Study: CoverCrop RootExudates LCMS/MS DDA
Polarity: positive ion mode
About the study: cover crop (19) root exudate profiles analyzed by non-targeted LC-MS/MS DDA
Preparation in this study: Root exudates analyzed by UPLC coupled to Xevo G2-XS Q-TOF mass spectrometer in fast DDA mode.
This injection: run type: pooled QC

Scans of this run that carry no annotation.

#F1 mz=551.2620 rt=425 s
(95.0935,39);(162.1297,37);(202.1071,38);(229.0507,46);(251.0902,33);(293.1752,35);(306.1336,43);(311.1405,52);(323.1633,33);(335.1236,72);(337.1937,32);(339.1505,35);(340.7548,100);(369.1995,39);(379.2179,42);(385.7462,30);(403.2124,35);(421.2671,78);(476.8258,29);(481.8316,50);(484.3806,33);(487.7325,31);(491.3765,29);(492.2748,37);(505.2390,49);(507.3136,35);(510.2710,30);(511.1523,37);(523.7568,32);(526.1686,30);(533.3006,34);(534.3705,35);(543.2661,29)

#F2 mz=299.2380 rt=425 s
(58.0639,83);(70.0714,41);(76.9778,41);(100.9626,57);(109.1055,43);(119.0852,41);(120.0933,66);(137.0937,66);(141.0562,45);(144.0600,45);(147.0872,81);(151.0841,100);(154.0664,100);(165.1215,52);(172.1240,41);(173.1397,66);(175.0919,41);(175.1227,60);(179.0975,59);(181.1088,43);(186.1095,45);(187.1171,69);(188.1021,45);(189.1601,41);(199.1120,43);(201.1698,79);(208.1834,48);(216.0887,47);(216.1304,61);(220.0865,43);(240.1958,47);(254.2423,41);(269.1101,81);(281.1588,74);(282.1561,52);(282.2216,74)

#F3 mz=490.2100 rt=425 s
(89.0619,33);(95.0851,35);(99.0500,39);(114.0907,44);(114.0964,59);(123.0870,49);(151.1077,33);(152.1424,31);(171.1120,41);(182.0820,41);(182.1600,32);(229.0478,45);(232.1065,34);(237.0999,51);(237.1742,35);(265.1096,100);(286.2606,41);(292.1949,32);(312.1545,30);(321.1733,33);(343.1980,36);(375.2216,39);(389.2411,32);(390.1323,41);(393.7038,32);(401.1507,32);(403.2473,51);(409.0500,40);(409.1114,49);(410.2267,71);(423.2252,89);(431.2129,74);(435.1760,36);(438.2458,38);(442.2459,31);(473.2643,47)

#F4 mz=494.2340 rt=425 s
(87.0461,20);(105.0503,55);(135.0434,22);(137.1037,21);(169.0808,32);(186.1426,27);(196.0347,31);(201.0190,22);(206.0662,20);(234.0473,35);(241.1265,22);(251.1357,20);(257.0584,24);(267.1202,35);(282.1633,44);(294.8051,22);(307.1306,28);(311.2761,26);(340.1537,30);(351.2375,29);(394.1684,29);(398.2531,37);(401.7812,28);(405.3461,22);(424.1658,22);(436.1254,27);(448.2417,24);(451.2307,24);(455.2133,27);(457.5261,22);(465.2451,78);(473.7520,24);(476.2366,43);(477.2036,22);(485.7534,38);(494.2369,100)

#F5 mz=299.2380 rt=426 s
(56.0513,26);(70.0752,18);(72.0767,19);(81.0350,17);(81.0686,28);(82.0678,17);(101.9707,22);(107.0899,22);(119.0910,33);(126.0675,17);(131.0941,37);(138.0610,20);(139.0112,17);(140.0862,25);(140.9245,24);(151.1076,28);(153.0906,21);(156.0288,46);(158.0742,19);(159.1087,23);(167.0938,30);(169.0995,19);(176.1220,43);(178.1195,19);(180.1696,17);(188.1464,18);(200.2213,39);(202.9946,24);(209.1003,33);(230.1185,21);(242.1350,20);(245.1488,25);(254.2444,100);(260.1309,17);(267.1313,30);(284.1995,17)

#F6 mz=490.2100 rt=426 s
(89.0565,91);(114.0914,60);(137.0712,51);(151.1105,51);(161.0874,68);(165.0640,54);(166.0788,79);(201.1685,65);(217.1263,60);(220.1342,51);(228.1737,63);(254.2414,72);(263.1411,77);(266.2263,100);(275.1810,74);(280.1638,82);(297.2434,68);(304.2410,72);(305.1721,74);(336.1697,58);(338.1498,97);(349.1212,58);(361.2006,79);(370.6967,61);(380.2180,53);(387.1022,77);(389.7159,89);(392.3127,82);(393.2923,65);(400.3372,79);(403.1222,53);(403.6625,63);(413.3236,68);(427.2451,77);(454.3548,100);(490.2170,59)

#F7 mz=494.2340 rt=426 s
(99.0528,78);(101.0695,64);(109.0649,52);(160.0903,69);(163.0828,52);(204.1825,63);(207.0728,100);(212.1138,54);(215.1098,51);(230.1245,45);(231.0835,46);(250.1882,54);(296.1951,66);(303.1309,43);(309.1359,49);(323.1275,67);(336.1519,60);(340.2546,58);(349.1605,55);(359.1581,45);(365.1973,67);(367.2064,48);(376.2877,57);(377.0938,51);(384.7483,55);(396.7454,49);(433.3575,70);(434.2615,64);(454.1288,57);(458.2578,54);(463.2358,60)

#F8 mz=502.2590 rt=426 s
(99.0456,51);(149.1027,83);(151.0305,52);(153.0959,46);(179.1145,44);(189.0963,59);(193.1322,55);(202.1019,69);(205.1417,51);(223.1401,69);(249.0042,73);(265.0695,50);(265.1075,84);(265.1512,55);(267.1963,69);(283.1781,81);(300.2064,55);(303.1065,59);(319.1582,52);(329.1566,58);(330.2227,51);(341.2563,44);(361.3190,51);(370.1902,99);(381.2460,58);(387.1960,50);(397.2144,79);(402.2170,83);(409.1674,47);(439.3297,46);(441.2669,47);(459.2581,48);(471.1714,46);(481.2748,58);(485.2215,100);(485.3470,55)

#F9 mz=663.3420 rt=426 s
(129.0439,24);(215.1525,30);(229.1051,54);(257.1946,29);(264.1391,43);(290.1482,35);(323.2346,41);(325.1710,30);(328.1041,25);(338.0747,29);(382.2268,50);(404.2213,27);(417.1981,29);(447.2098,24);(451.7723,27);(460.7048,27);(490.3001,43);(499.8486,30);(507.2096,49);(511.2110,44);(517.7573,25);(531.1743,34);(535.2919,30);(562.3317,27);(566.2802,48);(570.2669,40);(575.3331,29);(585.0715,29);(590.3037,45);(591.3745,100);(620.8355,24);(642.3202,49);(645.2154,32);(653.8770,31)

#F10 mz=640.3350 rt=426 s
(133.0894,67);(166.0983,69);(179.1105,46);(197.0803,43);(210.1189,43);(261.1805,37);(296.1458,51);(358.2436,57);(392.1984,49);(396.7097,47);(397.2179,40);(411.2327,54);(414.2138,100);(420.7365,45);(425.2090,53);(438.2671,45);(442.2552,47);(451.2422,42);(456.2678,59);(518.2213,42);(519.8784,38);(533.2471,38);(543.3698,38);(553.3259,66);(569.3237,40);(577.2444,56);(577.5805,48);(593.4169,37);(604.7642,44);(605.3574,37);(612.8337,49);(623.4250,55);(631.3377,55);(631.3540,45);(635.7998,45);(636.1601,41)

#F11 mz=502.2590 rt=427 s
(99.0472,52);(122.1029,72);(123.0790,62);(133.1002,60);(133.1093,97);(135.0738,54);(135.0812,56);(153.0961,96);(184.1656,57);(207.0549,59);(207.0658,80);(238.1039,53);(257.1422,47);(265.1012,83);(270.1894,46);(282.1584,100);(302.1869,82);(319.1826,69);(321.1263,53);(352.3166,92);(364.3144,47);(375.1187,64);(387.8120,46);(390.0950,46);(395.8006,46);(397.2327,69);(412.1999,64);(417.1562,58);(420.1265,87);(421.2130,67);(440.3744,60);(445.2111,89);(457.2547,69);(458.2238,85);(475.2605,75);(484.2702,78)

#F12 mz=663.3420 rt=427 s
(86.0955,34);(95.0859,40);(182.0917,33);(221.1898,35);(234.1875,32);(249.1318,57);(257.1199,41);(331.2338,39);(332.1573,56);(363.1954,48);(364.1999,76);(365.1696,50);(375.1273,44);(435.8310,62);(487.9099,33);(548.2345,49);(549.2723,34);(558.2000,30);(560.4247,100);(574.2421,30);(586.3130,43);(601.3483,34);(603.3085,52);(623.2172,35);(625.2863,35);(626.3509,54);(645.3268,34);(645.3903,52);(645.4409,43);(646.2798,49);(646.4026,82);(654.9081,60)

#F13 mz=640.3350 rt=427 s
(122.0676,40);(190.1410,40);(200.1471,26);(214.1413,35);(218.1637,27);(248.1308,34);(253.1409,68);(253.1494,31);(315.1813,27);(335.1828,31);(387.2265,55);(411.2574,33);(413.2937,30);(426.1893,31);(429.4323,31);(440.2408,48);(460.7925,32);(484.2669,33);(495.7914,67);(509.1757,100);(510.4980,54);(511.3023,40);(524.3154,40);(527.8459,26);(539.2202,29);(560.4463,27);(563.7125,27);(567.2507,64);(611.3131,32);(611.3459,45);(611.8284,69);(612.3167,30);(622.3645,64)

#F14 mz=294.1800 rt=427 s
(79.0530,4);(81.0722,16);(91.0553,10);(93.0758,3);(100.0724,4);(105.0691,6);(107.0878,3);(109.0681,17);(121.1011,6);(123.1121,3);(133.0999,5);(135.0800,4);(137.0609,100);(147.1158,4);(149.1053,3);(151.1118,4);(161.0952,3);(161.1355,5);(171.1075,4);(177.0942,4);(181.0724,3);(186.1305,5);(191.0650,4);(196.0915,4);(200.0073,4);(211.0719,4);(213.1399,9);(217.8601,3);(221.1184,4);(264.1663,4);(265.1883,3);(276.1101,4);(287.0094,3)

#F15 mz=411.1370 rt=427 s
(72.0835,68);(100.1165,35);(105.0718,28);(121.9961,24);(143.0425,18);(169.0794,47);(175.1201,29);(178.0938,20);(191.0695,22);(195.0964,20);(215.0816,21);(238.1542,19);(239.0984,25);(261.1413,31);(262.1669,22);(266.2089,35);(271.7113,20);(274.2177,24);(275.1857,32);(291.1210,29);(307.1549,44);(307.2829,20);(308.1489,39);(309.1440,23);(311.1711,18);(312.2621,19);(351.1406,100);(351.1983,26);(353.0523,18);(353.1318,25);(368.2488,18);(370.1982,28);(371.1325,28);(379.1393,27);(394.2176,34);(394.2669,24)

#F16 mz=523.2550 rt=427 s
(123.0872,42);(135.0861,27);(177.0870,17);(179.0639,24);(207.0725,24);(210.1591,15);(227.1451,15);(228.1080,17);(257.1297,17);(269.1588,16);(284.2282,39);(293.1479,14);(321.1192,17);(323.1502,14);(323.2330,14);(330.1646,33);(332.1190,16);(369.2422,14);(371.8410,15);(392.2655,16);(400.1415,23);(409.2323,22);(418.8598,21);(434.2198,21);(452.3563,15);(463.3473,24);(465.2228,18);(470.7892,21);(477.2894,14);(481.1519,18);(483.0323,17);(494.2422,36);(494.2717,34);(494.7583,21);(507.0896,19);(523.2515,100)

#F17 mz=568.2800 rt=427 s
(112.0750,52);(113.1146,69);(123.0511,59);(123.0779,49);(135.1193,64);(157.0962,57);(181.0939,48);(211.1008,60);(213.1116,43);(265.1100,70);(345.1855,100);(359.1536,55);(393.1864,96);(397.1622,78);(397.2106,43);(404.2301,71);(408.1873,44);(436.2338,49);(445.1107,48);(447.1052,48);(450.2201,51);(450.2347,58);(458.0929,71);(471.2399,56);(492.7518,71);(505.1442,73);(509.3128,70);(522.2574,71);(525.2905,51);(539.2751,60);(546.2747,43);(550.3442,49);(552.1826,51)

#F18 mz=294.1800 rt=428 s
(91.0541,9);(93.0696,9);(95.0886,13);(105.0690,5);(105.0773,9);(107.0867,6);(109.0643,13);(109.1032,8);(111.0432,11);(111.0500,12);(119.0847,5);(119.0937,7);(133.1004,14);(137.0550,57);(137.0637,100);(143.0847,7);(143.0942,9);(145.1023,9);(149.1045,7);(151.0800,6);(153.1364,7);(157.1033,16);(165.1292,6);(167.0405,9);(191.0785,5);(192.0930,6);(193.1061,6);(208.1192,10);(209.1008,6);(212.1425,12);(222.1268,9);(231.1785,9);(235.1656,7);(258.1976,9);(267.1228,6);(278.1843,6)

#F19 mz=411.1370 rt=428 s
(121.0978,15);(131.0494,14);(151.0746,15);(154.1263,16);(157.1102,17);(165.1384,17);(171.1171,16);(181.0534,16);(193.0627,19);(195.0627,13);(197.0800,19);(219.1113,12);(240.0263,16);(261.1845,27);(268.2006,12);(287.0904,12);(297.1793,19);(316.2304,13);(320.2407,20);(327.1254,16);(328.1157,13);(328.1960,15);(329.1747,18);(330.1434,12);(330.2145,24);(337.1960,22);(337.2368,19);(341.7885,13);(348.3011,12);(351.1422,100);(351.2205,19);(352.1517,14);(353.1887,17);(364.3244,12);(370.2102,18);(371.1107,13)

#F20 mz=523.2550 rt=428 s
(89.0590,39);(99.0465,52);(133.0860,71);(166.1015,45);(220.1096,36);(233.1541,45);(233.1713,100);(239.0881,42);(241.1246,52);(265.1126,81);(277.1460,41);(309.1693,44);(313.2533,49);(317.2127,43);(351.1796,36);(365.1261,51);(376.8063,40);(412.0578,47);(431.1707,36);(435.2482,55);(439.3623,44);(441.1935,83);(441.2831,77);(450.2470,44);(453.3574,46);(461.2359,52);(463.2819,38);(466.1755,39);(483.3422,44);(494.7752,74);(506.2620,43);(506.3094,40);(514.2826,45)

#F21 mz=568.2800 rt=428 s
(89.0661,78);(121.0668,38);(135.0797,33);(223.0949,32);(245.1172,73);(249.1437,44);(273.1495,38);(277.1957,68);(283.1040,52);(293.1656,46);(299.1661,48);(315.1094,40);(316.1136,33);(319.1017,37);(323.1479,37);(330.1757,42);(338.1881,74);(357.1926,40);(374.1637,38);(376.1422,46);(385.1675,48);(425.2043,34);(433.7034,66);(444.9275,38);(452.3622,100);(466.1284,35);(495.2293,45);(506.6741,64);(509.1968,41);(511.3247,37);(520.7043,36);(532.2007,58);(535.2887,41);(540.2803,46);(550.3751,74);(551.3722,35)

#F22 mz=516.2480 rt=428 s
(99.0453,36);(113.0635,35);(137.1006,58);(145.0634,42);(159.1174,56);(179.1131,40);(191.1053,35);(195.0145,60);(230.1500,42);(237.0468,39);(237.1262,52);(237.1646,55);(251.0760,39);(286.2458,47);(300.2523,42);(315.1408,49);(326.1513,51);(330.7572,41);(349.2211,49);(350.1295,35);(370.2409,48);(371.1387,42);(394.3219,40);(399.2206,49);(401.7090,54);(414.1158,36);(423.2285,45);(429.2223,45);(434.3355,41);(470.2442,55);(471.3109,49);(473.2276,36);(475.1209,45);(487.2583,100);(499.2299,38);(507.2767,75)

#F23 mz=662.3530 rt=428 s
(119.0809,2);(133.0914,5);(177.1152,2);(199.1037,3);(221.0634,2);(251.1242,2);(263.1302,2);(269.1440,2);(291.1318,2);(325.2204,2);(333.2017,2);(355.2438,1);(357.1232,3);(384.1123,2);(393.2193,2);(440.6642,2);(475.1760,2);(481.2875,2);(495.6860,2);(507.3018,2);(518.1826,2);(565.2969,2);(583.9902,2);(588.3046,3);(595.7888,2);(627.2673,2);(636.3638,2);(643.3254,2);(645.2960,2);(645.4023,2);(662.3627,100)

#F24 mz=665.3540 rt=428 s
(133.0934,27);(218.1325,49);(231.1100,25);(249.0746,23);(269.1572,21);(323.2272,100);(342.2045,49);(371.8867,21);(393.2049,36);(425.7668,25);(426.1921,22);(435.1548,21);(444.2998,30);(461.2493,40);(462.3936,35);(463.2743,34);(490.9746,35);(507.1920,32);(532.2866,22);(536.7460,25);(550.3165,41);(552.3049,33);(572.2597,44);(595.3867,23);(598.8276,30);(605.1835,29);(605.2836,31);(606.3210,23);(619.3290,40);(621.3880,23);(630.3978,32);(636.3684,45);(645.3611,22);(648.3256,35);(648.3493,23);(662.9290,29)

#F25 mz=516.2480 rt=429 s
(99.0143,75);(109.1070,51);(175.1510,27);(176.0763,29);(195.1052,37);(207.0682,39);(207.1506,30);(211.0874,52);(243.0923,44);(249.1482,65);(256.1866,27);(265.1466,42);(294.1114,33);(301.7042,50);(309.1884,25);(328.1564,41);(331.0956,27);(379.1554,29);(415.2783,25);(429.2398,53);(437.1139,25);(463.1521,34);(471.3182,50);(472.3179,32);(475.1598,24);(476.1796,32);(487.2505,99);(499.1423,30);(499.2696,34);(507.2662,43);(507.7713,100)

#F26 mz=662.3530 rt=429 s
(157.0578,78);(191.1121,47);(238.1870,72);(265.1125,75);(284.1734,52);(321.1928,53);(326.1755,47);(349.1942,56);(355.0011,59);(362.1643,56);(429.7246,48);(430.0804,58);(483.2279,59);(491.1250,52);(499.9109,100);(505.0619,58);(528.3470,67);(558.7407,47);(581.2851,47);(609.2438,55);(614.3298,98);(619.3865,53);(621.3257,87);(622.8153,53);(633.5607,86);(634.3287,52);(640.2831,56);(645.4252,45)

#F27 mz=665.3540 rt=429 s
(115.0885,47);(128.0777,47);(147.1115,47);(153.1336,40);(171.1520,39);(217.1263,41);(283.1735,31);(311.1473,31);(356.1819,47);(367.1452,39);(383.7692,39);(387.2549,90);(446.2258,40);(457.1539,34);(459.2359,80);(463.2400,37);(465.2095,34);(479.1540,54);(494.0210,31);(509.2237,66);(515.2531,58);(528.3016,33);(532.1758,31);(551.1974,37);(589.1768,40);(589.3489,59);(617.5898,100);(619.2767,53);(647.2744,48);(648.2921,43);(648.3847,52);(655.9765,36);(656.8198,37)

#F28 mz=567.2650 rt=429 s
(119.0872,18);(120.0801,18);(133.0933,30);(146.0546,40);(146.0612,94);(156.1419,38);(184.1341,40);(203.0832,100);(203.0912,51);(204.0851,26);(207.0630,19);(251.1222,18);(251.1724,17);(265.0997,21);(282.1140,36);(282.2090,19);(307.1511,22);(316.8093,36);(324.2020,26);(339.1244,19);(367.0872,45);(391.1788,17);(391.1905,23);(409.3001,34);(411.2215,17);(434.0935,19);(437.2351,20);(444.4084,39);(463.1341,18);(468.2506,19);(472.0958,19);(481.1283,21);(492.3194,17);(497.2333,18);(522.2759,23);(567.2628,56)

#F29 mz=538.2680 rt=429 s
(147.1233,71);(156.0993,41);(166.0759,43);(167.1107,80);(179.1477,58);(214.0972,87);(239.0707,66);(243.1771,47);(277.1242,60);(287.0834,71);(309.1149,43);(309.1635,47);(328.1525,58);(347.1882,41);(354.2003,46);(361.2073,100);(364.0936,70);(372.2012,50);(380.1351,43);(391.2081,71);(421.5153,49);(433.0996,49);(457.0915,46);(463.2971,72);(473.3094,50);(489.3075,45);(491.2103,74);(497.2021,67);(509.7594,76);(510.2203,53);(515.7643,53);(516.7607,59);(520.2587,47);(521.3896,80);(529.2784,49);(529.7900,89)

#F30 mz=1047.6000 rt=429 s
(238.1399,25);(267.0245,28);(401.1260,25);(552.2646,30);(558.2269,25);(584.8856,35);(609.3385,32);(650.9891,28);(690.2119,33);(711.3543,33);(745.5288,33);(749.3823,33);(761.8080,33);(767.6445,53);(781.2349,48);(785.1352,30);(805.4134,37);(848.8428,30);(855.4111,100);(866.3111,37);(868.4595,25);(871.3513,27);(885.6837,28);(916.3276,27);(926.0576,32);(962.9326,30);(986.1865,25);(988.8792,25);(989.4448,29);(990.0737,27);(1013.4219,25);(1014.5757,38);(1016.8499,33);(1026.5121,35);(1039.3859,46)

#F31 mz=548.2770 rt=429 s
(117.0750,17);(120.0874,17);(136.1171,17);(154.1660,30);(222.1206,19);(237.0728,14);(247.1879,17);(258.0854,19);(263.0338,18);(265.1064,31);(266.1096,26);(278.1123,15);(289.2953,13);(299.1048,13);(307.1287,13);(311.0709,26);(318.2029,14);(337.1859,25);(358.9262,16);(373.1692,22);(374.7170,19);(377.2207,19);(386.6692,33);(389.2093,17);(405.2399,29);(428.2161,21);(436.0047,14);(462.1857,14);(484.1629,16);(487.2215,14);(487.6728,15);(491.6897,16);(496.9522,19);(507.2131,20);(520.7728,17);(548.2740,100)

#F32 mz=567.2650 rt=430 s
(118.0631,15);(121.0756,50);(123.0885,25);(146.0595,100);(146.0703,18);(156.1387,26);(165.0979,33);(184.1326,34);(193.0865,18);(195.1451,16);(203.0764,25);(203.0885,61);(204.0964,17);(219.0863,18);(254.2189,24);(259.1583,24);(265.1093,31);(277.1102,20);(282.1150,18);(282.1352,25);(293.1357,41);(327.1322,18);(329.1810,19);(329.1911,25);(352.1628,16);(384.1554,18);(423.1739,24);(428.7140,16);(431.6563,19);(486.1704,22);(493.2605,19);(502.0090,20);(515.3300,17);(531.2161,25);(533.3137,21);(549.2854,38)

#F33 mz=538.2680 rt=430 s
(97.0633,7);(149.0592,8);(238.1463,7);(265.1167,12);(289.1540,12);(299.2194,26);(306.1435,8);(314.1020,10);(322.2000,7);(327.0700,10);(331.8463,9);(346.7976,9);(349.1367,10);(379.2545,13);(394.2817,7);(410.2879,9);(415.1017,8);(435.2886,8);(466.2285,8);(466.8761,9);(475.2568,11);(477.2383,9);(479.2790,9);(491.2625,9);(492.2885,8);(509.1804,10);(509.2449,11);(520.2871,11);(520.3418,19);(521.2136,9);(529.2808,17);(529.7814,9);(538.2651,100)

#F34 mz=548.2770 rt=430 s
(95.0899,42);(108.0972,54);(121.0998,48);(122.1105,83);(146.0572,48);(189.1337,51);(197.0584,72);(205.0719,58);(210.0878,49);(222.1535,40);(232.9966,82);(235.1361,69);(249.1204,41);(268.0608,42);(275.1560,49);(287.1628,48);(297.1525,43);(337.3013,40);(351.1706,41);(366.1063,58);(401.2256,42);(406.7214,58);(407.7995,47);(429.2774,38);(433.4356,37);(436.2121,61);(442.2532,51);(445.1957,54);(446.2045,40);(482.5815,42);(490.2514,37);(499.7444,37);(518.2051,49);(530.2422,100);(531.3693,54);(539.3193,49)

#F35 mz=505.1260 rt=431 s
(99.0430,59);(107.0922,48);(121.0929,41);(123.0813,63);(144.0673,41);(152.0354,69);(205.1685,41);(229.0865,88);(232.2131,100);(240.1295,60);(251.0947,53);(254.1600,42);(273.1554,56);(286.1270,56);(294.1727,48);(303.1304,74);(304.2163,44);(307.1835,67);(317.1201,43);(321.0944,42);(321.2877,42);(338.0898,38);(338.1564,58);(352.7302,38);(364.1266,37);(369.2305,52);(394.1556,43);(403.2121,42);(447.2396,38);(448.2431,49);(459.1418,65);(459.2359,54);(467.0983,48);(467.2497,38);(487.1576,48);(487.2546,51)

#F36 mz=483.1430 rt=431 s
(120.0825,9);(121.0631,20);(121.0683,8);(130.0976,14);(165.0592,12);(172.0861,13);(180.1478,12);(181.0793,10);(254.0981,11);(263.1288,13);(267.1231,17);(277.1407,8);(281.0841,100);(282.0875,15);(288.1352,15);(300.0982,11);(301.1477,11);(319.6733,8);(325.1334,14);(327.1772,11);(331.1609,10);(338.0160,8);(345.7881,15);(363.2411,12);(369.1081,8);(381.1858,11);(391.1573,12);(402.1540,15);(419.1242,11);(419.1487,76);(420.1548,9);(421.7542,12);(436.4569,9);(439.2525,8);(447.2534,12);(465.2041,11)

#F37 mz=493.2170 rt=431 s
(97.0715,20);(185.1006,20);(200.1500,20);(209.0831,21);(212.1316,22);(217.1234,21);(224.1338,19);(237.0786,20);(263.1335,25);(280.1410,29);(293.1428,20);(293.1522,22);(298.1440,25);(310.1675,26);(317.2212,20);(324.1037,18);(336.0941,23);(347.1931,22);(349.2088,34);(365.1623,23);(377.1532,29);(388.2371,24);(393.0589,21);(394.2307,41);(405.2632,27);(414.3501,27);(415.2646,29);(432.2661,25);(447.2488,27);(452.2081,52);(453.1920,30);(465.2351,20);(472.2427,23);(475.2696,22);(476.2784,24);(485.2540,100)

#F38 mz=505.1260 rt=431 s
(81.0682,28);(109.1131,35);(124.0901,48);(137.0974,37);(152.1236,28);(159.0427,27);(186.1250,32);(187.1592,28);(208.0819,32);(210.1073,60);(211.1597,74);(213.1136,30);(218.1624,32);(252.1326,27);(275.1323,34);(276.7191,47);(287.1192,45);(318.0988,39);(340.1599,29);(382.1370,71);(422.1781,49);(423.2015,29);(443.2863,30);(448.2817,34);(455.7258,46);(458.2984,32);(461.1651,44);(464.2285,39);(472.7635,100);(484.2349,64);(484.7350,39);(487.2657,46);(487.3327,62);(488.2648,59);(489.3067,35);(501.2728,33)

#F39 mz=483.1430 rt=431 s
(121.0672,11);(121.0731,12);(133.0677,10);(135.0821,10);(164.1167,11);(171.0742,9);(181.0859,11);(181.1289,9);(185.0852,13);(197.1434,12);(210.0919,11);(211.0966,36);(223.1001,10);(244.1928,13);(281.0727,35);(281.0874,13);(295.1590,16);(295.1666,31);(297.1390,12);(323.7746,11);(346.2155,17);(353.7987,10);(356.1820,12);(366.1622,11);(367.2438,10);(381.2381,13);(407.3376,13);(412.1762,10);(419.1519,100);(420.1527,19);(421.2546,13);(423.2834,13);(425.1837,11);(426.2363,39);(433.1183,11);(466.2961,18)

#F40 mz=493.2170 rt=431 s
(73.0460,43);(95.0885,51);(135.0802,51);(136.0669,40);(137.0639,42);(189.1276,61);(192.1071,42);(223.1275,48);(225.1661,60);(235.1074,40);(255.1375,40);(265.1658,43);(291.0717,43);(295.0421,45);(299.1293,48);(307.1617,68);(310.2673,42);(331.1985,45);(357.2042,55);(361.1853,48);(365.1797,40);(393.0721,100);(405.1569,45);(406.1872,40);(406.2410,51);(412.2397,52);(419.1402,68);(430.3370,52);(432.0250,45);(446.2811,44);(449.3207,43);(463.2515,48);(465.2305,46);(465.7313,45);(475.3589,64);(476.2614,96)
